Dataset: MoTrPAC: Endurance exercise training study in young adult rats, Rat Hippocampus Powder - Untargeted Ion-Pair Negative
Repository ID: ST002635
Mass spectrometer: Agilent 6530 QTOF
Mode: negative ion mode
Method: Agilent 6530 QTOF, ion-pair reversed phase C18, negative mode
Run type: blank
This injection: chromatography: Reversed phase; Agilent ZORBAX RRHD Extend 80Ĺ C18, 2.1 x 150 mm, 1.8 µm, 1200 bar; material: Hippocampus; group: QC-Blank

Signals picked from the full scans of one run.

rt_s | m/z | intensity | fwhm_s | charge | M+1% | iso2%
397 | 634.926 | 1.7e3 | 24 | - | - | -
397 | 425.034 | 1.3e3 | 58 | - | - | -
397 | 584.926 | 1.3e3 | 11 | - | - | -
397 | 538.937 | 1.2e3 | 10 | - | - | -
397 | 502.940 | 1.0e3 | 8 | - | - | -
397 | 435.961 | 8.9e2 | 13 | - | - | -
397 | 441.972 | 8.6e2 | 9 | - | - | -
397 | 352.948 | 8.5e2 | 18 | - | - | -
397 | 366.995 | 7.7e2 | 6 | - | - | -
397 | 756.854 | 7.5e2 | 9 | - | - | -
398 | 540.927 | 1.6e3 | 4 | - | - | -
398 | 602.955 | 1.5e3 | 9 | - | - | -
398 | 566.966 | 1.5e3 | 14 | - | - | -
398 | 780.940 | 1.1e3 | 20 | - | - | -
398 | 678.903 | 1.0e3 | 7 | - | - | -
398 | 692.930 | 8.8e2 | 7 | - | - | -
398 | 866.911 | 8.7e2 | 5 | - | - | -
398 | 471.002 | 8.0e2 | 9 | - | - | -
398 | 650.947 | 7.9e2 | 8 | - | - | -
399 | 560.936 | 1.4e3 | 21 | - | - | -
399 | 610.896 | 1.4e3 | 7 | - | - | -
399 | 788.950 | 1.3e3 | 36 | - | - | -
399 | 398.951 | 1.3e3 | 24 | - | - | -
400 | 566.976 | 1.0e3 | 7 | - | - | -
400 | 570.919 | 8.2e2 | 8 | - | - | -
400 | 212.947 | 7.8e2 | 23 | - | - | -
401 | 588.978 | 1.7e3 | 27 | - | - | -
401 | 776.907 | 9.9e2 | 18 | - | - | -
401 | 822.928 | 7.6e2 | 5 | - | - | -
402 | 660.910 | 1.4e3 | 22 | - | - | -
402 | 614.977 | 7.7e2 | 11 | - | - | -
403 | 688.968 | 1.3e3 | 6 | - | - | -
403 | 910.967 | 1.2e3 | 16 | - | - | -
403 | 734.901 | 1.1e3 | 18 | - | - | -
403 | 695.908 | 7.5e2 | 14 | - | - | -
404 | 642.939 | 1.8e3 | 21 | - | - | -
404 | 438.968 | 1.6e3 | 30 | - | - | -
404 | 458.969 | 1.6e3 | 8 | - | - | -
404 | 572.988 | 1.4e3 | 68 | - | - | -
404 | 694.888 | 1.2e3 | 11 | - | - | -
404 | 666.944 | 1.1e3 | 21 | - | - | -
404 | 508.953 | 1.0e3 | 12 | - | - | -
404 | 666.992 | 9.1e2 | 10 | - | - | -
404 | 455.013 | 8.7e2 | 9 | - | - | -
404 | 496.955 | 8.6e2 | 10 | - | - | -
404 | 450.921 | 8.3e2 | 24 | - | - | -
405 | 740.934 | 1.5e3 | 10 | - | - | -
405 | 554.879 | 1.2e3 | 10 | - | - | -
406 | 574.952 | 1.9e3 | 13 | - | - | -
406 | 510.939 | 1.5e3 | 103 | - | - | -
406 | 500.953 | 1.5e3 | 34 | - | - | -
406 | 502.894 | 1.2e3 | 28 | - | - | -
406 | 300.982 | 1.1e3 | 20 | - | - | -
406 | 506.987 | 1.1e3 | 12 | - | - | -
406 | 483.984 | 1.1e3 | 17 | - | - | -
406 | 416.933 | 1.1e3 | 9 | - | - | -
406 | 708.934 | 1.0e3 | 6 | - | - | -
406 | 816.901 | 1.0e3 | 21 | - | - | -
406 | 906.919 | 8.6e2 | 21 | - | - | -
406 | 513.955 | 8.6e2 | 11 | - | - | -
406 | 441.972 | 8.0e2 | 21 | - | - | -
407 | 258.991 | 2.0e3 | 21 | - | - | -
407 | 782.929 | 1.6e3 | 25 | - | - | -
407 | 599.960 | 1.3e3 | 21 | - | - | -
407 | 619.918 | 1.2e3 | 6 | - | - | -
407 | 846.939 | 1.1e3 | 70 | - | - | -
407 | 502.932 | 1.0e3 | 9 | - | - | -
407 | 824.918 | 9.9e2 | 6 | - | - | -
407 | 818.893 | 9.7e2 | 11 | - | - | -
407 | 790.931 | 9.4e2 | 7 | - | - | -
407 | 563.986 | 8.3e2 | 22 | - | - | -
407 | 752.898 | 8.1e2 | 8 | - | - | -
407 | 670.010 | 7.4e2 | 8 | - | - | -
408 | 490.986 | 2.0e3 | 43 | - | - | -
408 | 670.980 | 1.8e3 | 84 | - | - | -
408 | 584.939 | 1.7e3 | 21 | - | - | -
408 | 706.949 | 1.6e3 | 16 | - | - | -
408 | 412.929 | 1.3e3 | 51 | - | - | -
408 | 638.969 | 1.3e3 | 12 | - | - | -
408 | 118.927 | 1.2e3 | 30 | - | - | -
408 | 550.889 | 1.2e3 | 30 | - | - | -
408 | 608.966 | 1.2e3 | 35 | - | - | -
408 | 800.910 | 1.1e3 | 17 | - | - | -
408 | 758.924 | 1.0e3 | 14 | - | - | -
408 | 720.895 | 1.0e3 | 26 | - | - | -
408 | 164.889 | 9.4e2 | 22 | - | - | -
408 | 802.894 | 9.0e2 | 9 | - | - | -
408 | 778.902 | 8.9e2 | 9 | - | - | -
408 | 670.891 | 8.8e2 | 12 | - | - | -
408 | 610.973 | 8.8e2 | 10 | - | - | -
408 | 384.921 | 8.5e2 | 18 | - | - | -
408 | 654.887 | 7.4e2 | 6 | - | - | -
409 | 564.967 | 1.8e3 | 8 | - | - | -
409 | 492.948 | 1.5e3 | 17 | - | - | -
409 | 728.964 | 1.4e3 | 44 | - | - | -
409 | 538.939 | 1.3e3 | 8 | - | - | -
409 | 394.961 | 8.2e2 | 14 | - | - | -
409 | 672.962 | 7.5e2 | 8 | - | - | -
410 | 592.939 | 1.7e3 | 41 | - | - | -
410 | 542.946 | 1.1e3 | 8 | - | - | -
410 | 736.890 | 1.1e3 | 34 | - | - | -
410 | 635.004 | 1.0e3 | 63 | - | - | -
410 | 369.155 | 9.8e2 | 11 | - | - | -
410 | 794.891 | 9.1e2 | 14 | - | - | -
410 | 876.895 | 7.6e2 | 11 | - | - | -
410 | 751.008 | 7.5e2 | 8 | - | - | -
411 | 602.941 | 1.5e3 | 9 | - | - | -
411 | 824.906 | 1.1e3 | 6 | - | - | -
411 | 730.961 | 1.0e3 | 11 | - | - | -
411 | 580.925 | 1.0e3 | 14 | - | - | -
411 | 760.888 | 9.1e2 | 14 | - | - | -
411 | 683.944 | 8.6e2 | 14 | - | - | -
411 | 694.909 | 8.5e2 | 15 | - | - | -
411 | 654.986 | 8.1e2 | 10 | - | - | -
411 | 792.928 | 7.8e2 | 7 | - | - | -
412 | 382.985 | 1.8e3 | 22 | - | - | -
412 | 724.940 | 1.7e3 | 27 | - | - | -
412 | 552.900 | 1.5e3 | 14 | - | - | -
412 | 610.911 | 1.5e3 | 15 | - | - | -
412 | 626.928 | 1.3e3 | 9 | - | - | -
412 | 512.931 | 1.3e3 | 10 | - | - | -
412 | 630.873 | 1.3e3 | 12 | - | - | -
412 | 784.913 | 1.1e3 | 7 | - | - | -
412 | 601.956 | 1.0e3 | 9 | - | - | -
412 | 514.121 | 8.5e2 | 17 | - | - | -
412 | 384.148 | 8.4e2 | 13 | - | - | -
412 | 500.106 | 7.8e2 | 17 | - | - | -
413 | 566.975 | 1.7e3 | 19 | - | - | -
413 | 458.960 | 1.6e3 | 12 | - | - | -
413 | 634.926 | 1.4e3 | 15 | - | - | -
413 | 614.971 | 1.1e3 | 28 | - | - | -
413 | 417.983 | 1.0e3 | 8 | - | - | -
413 | 650.946 | 9.7e2 | 22 | - | - | -
413 | 547.993 | 8.5e2 | 18 | - | - | -
413 | 508.991 | 8.4e2 | 11 | - | - | -
413 | 744.894 | 8.3e2 | 8 | - | - | -
414 | 658.936 | 2.0e3 | 8 | - | - | -
414 | 358.964 | 1.5e3 | 19 | - | - | -
414 | 644.984 | 1.2e3 | 11 | - | - | -
414 | 526.968 | 1.1e3 | 11 | - | - | -
414 | 519.960 | 1.1e3 | 7 | - | - | -
414 | 623.966 | 9.1e2 | 7 | - | - | -
414 | 627.013 | 8.3e2 | 15 | - | - | -
414 | 690.964 | 8.2e2 | 8 | - | - | -
414 | 628.870 | 7.9e2 | 12 | - | - | -
415 | 436.946 | 1.5e3 | 8 | - | - | -
415 | 449.000 | 1.1e3 | 23 | - | - | -
415 | 684.936 | 1.1e3 | 17 | - | - | -
415 | 502.896 | 9.4e2 | 17 | - | - | -
415 | 376.924 | 9.3e2 | 22 | - | - | -
416 | 347.300 | 1.1e3 | 22 | - | - | -
416 | 822.931 | 1.1e3 | 12 | - | - | -
416 | 720.974 | 1.0e3 | 13 | - | - | -
416 | 768.972 | 9.2e2 | 8 | - | - | -
416 | 497.001 | 8.8e2 | 25 | - | - | -
416 | 708.931 | 8.1e2 | 5 | - | - | -
417 | 605.977 | 1.0e3 | 28 | - | - | -
417 | 707.953 | 8.8e2 | 5 | - | - | -
418 | 520.948 | 1.2e3 | 12 | - | - | -
418 | 512.021 | 1.1e3 | 16 | - | - | -
418 | 748.937 | 9.7e2 | 34 | - | - | -
419 | 636.888 | 1.5e3 | 16 | - | - | -
419 | 456.934 | 1.3e3 | 12 | - | - | -
419 | 642.948 | 1.2e3 | 5 | - | - | -
419 | 215.922 | 1.2e3 | 10 | - | - | -
419 | 601.946 | 1.2e3 | 10 | - | - | -
419 | 523.973 | 1.1e3 | 70 | - | - | -
419 | 676.889 | 1.0e3 | 11 | - | - | -
419 | 133.923 | 1.0e3 | 26 | - | - | -
419 | 620.997 | 9.6e2 | 20 | - | - | -
419 | 550.951 | 9.2e2 | 8 | - | - | -
419 | 158.939 | 9.1e2 | 9 | - | - | -
419 | 806.942 | 8.8e2 | 20 | - | - | -
419 | 398.951 | 8.4e2 | 10 | - | - | -
419 | 754.855 | 7.9e2 | 11 | - | - | -
420 | 576.937 | 1.8e3 | 7 | - | - | -
420 | 500.966 | 9.7e2 | 10 | - | - | -
420 | 612.908 | 9.7e2 | 6 | - | - | -
420 | 694.902 | 9.5e2 | 8 | - | - | -
421 | 581.987 | 1.6e3 | 42 | - | - | -
421 | 706.940 | 1.5e3 | 10 | - | - | -
421 | 583.959 | 1.3e3 | 19 | - | - | -
421 | 532.925 | 1.3e3 | 15 | - | - | -
421 | 740.919 | 1.2e3 | 8 | - | - | -
421 | 619.914 | 1.2e3 | 8 | - | - | -
421 | 738.973 | 8.5e2 | 9 | - | - | -
422 | 464.016 | 1.9e3 | 12 | - | - | -
422 | 283.264 | 1.8e3 | 49 | - | - | -
422 | 602.936 | 1.2e3 | 17 | 1 | 61 | -
422 | 594.938 | 1.1e3 | 17 | - | - | -
422 | 623.975 | 1.1e3 | 15 | - | - | -
422 | 501.961 | 1.1e3 | 14 | - | - | -
422 | 702.921 | 1.0e3 | 6 | - | - | -
422 | 822.920 | 8.1e2 | 14 | - | - | -
423 | 341.997 | 1.6e3 | 17 | - | - | -
423 | 616.917 | 1.5e3 | 8 | - | - | -
423 | 436.949 | 1.4e3 | 22 | - | - | -
423 | 460.911 | 1.3e3 | 30 | - | - | -
423 | 498.926 | 1.2e3 | 11 | - | - | -
423 | 536.915 | 1.2e3 | 12 | - | - | -
423 | 824.924 | 1.0e3 | 9 | - | - | -
423 | 590.980 | 9.8e2 | 14 | - | - | -
423 | 596.914 | 9.7e2 | 10 | - | - | -
423 | 800.920 | 9.6e2 | 12 | - | - | -
423 | 541.972 | 8.0e2 | 31 | - | - | -
424 | 564.973 | 1.8e3 | 17 | - | - | -
424 | 382.012 | 1.5e3 | 29 | - | - | -
424 | 828.966 | 1.4e3 | 57 | - | - | -
424 | 427.012 | 1.2e3 | 7 | - | - | -
424 | 352.949 | 1.1e3 | 21 | - | - | -
424 | 506.980 | 1.1e3 | 11 | - | - | -
424 | 643.916 | 8.8e2 | 12 | - | - | -
424 | 513.993 | 8.8e2 | 8 | - | - | -
424 | 604.894 | 8.6e2 | 9 | - | - | -
424 | 701.923 | 8.0e2 | 13 | - | - | -
425 | 624.941 | 1.5e3 | 7 | - | - | -
425 | 532.970 | 1.1e3 | 11 | - | - | -
425 | 458.969 | 9.4e2 | 7 | - | - | -
425 | 543.940 | 8.7e2 | 8 | - | - | -
425 | 553.003 | 8.5e2 | 6 | - | - | -
426 | 804.952 | 1.4e3 | 73 | - | - | -
426 | 656.950 | 1.3e3 | 15 | - | - | -
426 | 608.963 | 1.3e3 | 28 | - | - | -
426 | 512.020 | 1.2e3 | 21 | - | - | -
426 | 594.927 | 1.1e3 | 9 | - | - | -
426 | 667.934 | 8.9e2 | 17 | - | - | -
426 | 683.931 | 8.4e2 | 13 | - | - | -
427 | 698.938 | 1.9e3 | 29 | - | - | -
427 | 318.975 | 1.2e3 | 18 | - | - | -
427 | 549.966 | 1.1e3 | 8 | - | - | -
427 | 626.931 | 9.2e2 | 7 | - | - | -
427 | 437.963 | 8.2e2 | 5 | - | - | -
428 | 764.948 | 1.2e3 | 11 | - | - | -
428 | 601.933 | 1.1e3 | 11 | - | - | -
428 | 456.940 | 1.1e3 | 14 | - | - | -
428 | 631.026 | 1.1e3 | 15 | - | - | -
428 | 466.980 | 9.1e2 | 15 | - | - | -
428 | 641.947 | 7.4e2 | 11 | - | - | -
429 | 438.970 | 1.4e3 | 23 | - | - | -
429 | 483.968 | 1.4e3 | 22 | - | - | -
429 | 648.965 | 1.3e3 | 17 | - | - | -
429 | 310.203 | 1.2e3 | 20 | - | - | -
429 | 660.915 | 1.1e3 | 19 | - | - | -
429 | 486.976 | 9.2e2 | 19 | - | - | -
429 | 557.973 | 9.0e2 | 40 | - | - | -
429 | 864.933 | 8.5e2 | 11 | - | - | -
429 | 800.907 | 8.0e2 | 8 | - | - | -
429 | 824.907 | 7.9e2 | 11 | - | - | -
429 | 568.970 | 7.8e2 | 14 | - | - | -
430 | 620.998 | 1.5e3 | 11 | - | - | -
430 | 798.931 | 1.0e3 | 58 | - | - | -
430 | 552.895 | 1.0e3 | 9 | - | - | -
430 | 627.009 | 1.0e3 | 9 | - | - | -
431 | 442.969 | 2.0e3 | 52 | - | - | -
431 | 706.949 | 1.6e3 | 24 | - | - | -
431 | 620.917 | 1.6e3 | 35 | - | - | -
431 | 642.941 | 1.4e3 | 35 | - | - | -
431 | 625.945 | 1.3e3 | 20 | - | - | -
431 | 548.975 | 1.1e3 | 7 | - | - | -
431 | 744.991 | 1.1e3 | 23 | - | - | -
431 | 508.993 | 1.1e3 | 11 | - | - | -
431 | 625.008 | 1.0e3 | 11 | - | - | -
431 | 756.947 | 1.0e3 | 36 | - | - | -
431 | 547.994 | 9.9e2 | 16 | - | - | -
431 | 428.941 | 9.5e2 | 16 | - | - | -
431 | 216.853 | 9.4e2 | 17 | - | - | -
431 | 470.910 | 8.7e2 | 14 | - | - | -
431 | 410.986 | 8.1e2 | 6 | - | - | -
431 | 627.909 | 7.9e2 | 21 | - | - | -
431 | 556.889 | 7.7e2 | 11 | - | - | -
432 | 458.958 | 1.3e3 | 16 | - | - | -
432 | 343.969 | 1.2e3 | 33 | - | - | -
432 | 612.899 | 1.1e3 | 18 | - | - | -
432 | 554.888 | 1.0e3 | 19 | - | - | -
432 | 650.956 | 9.1e2 | 9 | - | - | -
432 | 758.909 | 8.4e2 | 13 | - | - | -
432 | 497.000 | 8.3e2 | 37 | - | - | -
432 | 118.929 | 7.7e2 | 9 | - | - | -
433 | 607.958 | 1.2e3 | 18 | - | - | -
433 | 788.954 | 1.2e3 | 12 | - | - | -
433 | 559.950 | 1.1e3 | 18 | - | - | -
433 | 619.913 | 8.5e2 | 12 | - | - | -
434 | 565.968 | 1.1e3 | 24 | - | - | -
435 | 119.947 | 1.6e3 | 12 | - | - | -
435 | 507.036 | 1.1e3 | 17 | - | - | -
435 | 782.919 | 1.0e3 | 9 | - | - | -
435 | 684.953 | 9.1e2 | 9 | - | - | -
435 | 158.939 | 8.5e2 | 9 | - | - | -
435 | 603.935 | 7.9e2 | 10 | - | - | -
436 | 574.952 | 1.8e3 | 27 | - | - | -
436 | 622.927 | 1.7e3 | 10 | - | - | -
436 | 467.021 | 1.4e3 | 24 | - | - | -
436 | 643.939 | 1.2e3 | 17 | - | - | -
436 | 870.955 | 1.1e3 | 74 | - | - | -
436 | 512.926 | 1.0e3 | 9 | - | - | -
436 | 378.903 | 8.3e2 | 12 | - | - | -
436 | 694.914 | 8.1e2 | 16 | - | - | -
437 | 520.970 | 1.2e3 | 20 | - | - | -
437 | 570.912 | 1.1e3 | 18 | - | - | -
437 | 424.998 | 1.1e3 | 28 | - | - | -
437 | 670.004 | 9.7e2 | 8 | - | - | -
437 | 394.961 | 8.8e2 | 11 | - | - | -
437 | 723.952 | 8.7e2 | 23 | - | - | -
437 | 418.973 | 7.8e2 | 11 | - | - | -
438 | 538.997 | 1.7e3 | 71 | - | - | -
438 | 500.959 | 1.3e3 | 22 | - | - | -
438 | 552.912 | 1.1e3 | 6 | - | - | -
438 | 265.009 | 8.3e2 | 5 | - | - | -
438 | 359.031 | 7.9e2 | 12 | - | - | -
439 | 549.965 | 1.5e3 | 16 | - | - | -
439 | 629.994 | 1.5e3 | 57 | - | - | -
439 | 560.944 | 1.5e3 | 26 | - | - | -
439 | 599.959 | 1.3e3 | 34 | - | - | -
439 | 601.944 | 1.2e3 | 11 | - | - | -
439 | 542.960 | 1.2e3 | 18 | - | - | -
439 | 610.908 | 1.1e3 | 21 | - | - | -
439 | 701.920 | 1.1e3 | 21 | - | - | -
439 | 692.923 | 1.1e3 | 10 | - | - | -
439 | 536.913 | 1.1e3 | 21 | - | - | -
439 | 583.960 | 1.1e3 | 13 | - | - | -
439 | 546.013 | 9.5e2 | 14 | - | - | -
439 | 550.890 | 9.1e2 | 20 | - | - | -
439 | 585.932 | 8.3e2 | 25 | - | - | -
439 | 696.925 | 8.0e2 | 6 | - | - | -
439 | 743.885 | 8.0e2 | 7 | - | - | -
439 | 446.963 | 7.9e2 | 14 | - | - | -
439 | 720.885 | 7.5e2 | 9 | - | - | -
439 | 579.914 | 7.5e2 | 5 | - | - | -
440 | 116.973 | 1.0e3 | 14 | - | - | -
440 | 452.935 | 9.6e2 | 10 | - | - | -
440 | 623.971 | 9.6e2 | 14 | - | - | -
440 | 800.914 | 8.4e2 | 7 | - | - | -
441 | 764.944 | 1.6e3 | 37 | - | - | -
441 | 501.959 | 1.5e3 | 55 | - | - | -
441 | 607.952 | 1.5e3 | 25 | - | - | -
441 | 676.926 | 1.1e3 | 6 | - | - | -
441 | 563.989 | 9.9e2 | 26 | - | - | -
441 | 408.987 | 8.7e2 | 13 | - | - | -
441 | 457.998 | 8.4e2 | 10 | - | - | -
442 | 484.973 | 1.5e3 | 21 | - | - | -
442 | 728.961 | 1.2e3 | 12 | - | - | -
442 | 625.952 | 1.1e3 | 12 | - | - | -
442 | 780.937 | 1.0e3 | 34 | - | - | -
442 | 776.898 | 1.0e3 | 16 | - | - | -
442 | 591.951 | 9.2e2 | 24 | - | - | -
442 | 758.922 | 8.7e2 | 16 | - | - | -
442 | 689.951 | 7.5e2 | 9 | - | - | -
443 | 577.934 | 8.5e2 | 26 | - | - | -
443 | 734.908 | 7.6e2 | 15 | - | - | -
444 | 589.978 | 1.7e3 | 69 | - | - | -
444 | 688.964 | 1.3e3 | 41 | - | - | -
444 | 427.013 | 1.3e3 | 7 | - | - | -
444 | 541.973 | 8.1e2 | 6 | - | - | -
444 | 595.992 | 7.9e2 | 18 | - | - | -
445 | 564.971 | 1.9e3 | 22 | - | - | -
445 | 656.966 | 1.3e3 | 6 | - | - | -
445 | 742.909 | 1.2e3 | 21 | - | - | -
445 | 590.991 | 1.0e3 | 6 | - | - | -
445 | 683.957 | 9.3e2 | 8 | - | - | -
445 | 774.926 | 8.6e2 | 10 | - | - | -
446 | 605.976 | 1.2e3 | 27 | - | - | -
446 | 806.948 | 1.1e3 | 24 | - | - | -
446 | 720.968 | 9.9e2 | 22 | - | - | -
446 | 310.201 | 9.1e2 | 10 | - | - | -
446 | 717.010 | 8.4e2 | 10 | - | - | -
446 | 864.941 | 7.4e2 | 8 | - | - | -
447 | 588.007 | 1.9e3 | 26 | - | - | -
447 | 700.934 | 1.8e3 | 9 | - | - | -
447 | 513.985 | 1.2e3 | 21 | - | - | -
447 | 634.915 | 1.1e3 | 8 | - | - | -
447 | 441.969 | 9.4e2 | 8 | - | - | -
447 | 672.962 | 7.7e2 | 11 | - | - | -
448 | 388.030 | 1.3e3 | 32 | - | - | -
448 | 565.960 | 1.3e3 | 15 | - | - | -
448 | 506.989 | 9.4e2 | 9 | - | - | -
448 | 416.935 | 9.3e2 | 13 | - | - | -
448 | 502.934 | 8.6e2 | 5 | - | - | -
448 | 568.967 | 8.4e2 | 8 | - | - | -
449 | 646.966 | 1.9e3 | 35 | - | - | -
449 | 576.939 | 1.5e3 | 9 | - | - | -
449 | 551.023 | 1.3e3 | 8 | - | - | -
449 | 730.957 | 1.0e3 | 12 | - | - | -
449 | 428.947 | 9.8e2 | 7 | - | - | -
449 | 810.968 | 9.2e2 | 16 | - | - | -
450 | 508.983 | 1.1e3 | 7 | - | - | -
450 | 456.937 | 1.0e3 | 10 | - | - | -
450 | 507.036 | 8.2e2 | 11 | - | - | -
451 | 702.917 | 1.1e3 | 23 | - | - | -
451 | 648.953 | 1.1e3 | 15 | - | - | -
451 | 670.010 | 1.0e3 | 15 | - | - | -
451 | 738.965 | 9.9e2 | 13 | - | - | -
451 | 714.966 | 9.3e2 | 13 | - | - | -
451 | 734.897 | 8.3e2 | 9 | - | - | -
452 | 133.924 | 1.6e3 | 9 | - | - | -
452 | 592.950 | 1.2e3 | 8 | - | - | -
452 | 586.937 | 8.7e2 | 21 | - | - | -
452 | 554.005 | 7.5e2 | 8 | - | - | -
453 | 554.148 | 1.9e3 | 20 | - | - | -
453 | 520.962 | 1.1e3 | 9 | - | - | -
453 | 910.969 | 9.3e2 | 23 | - | - | -
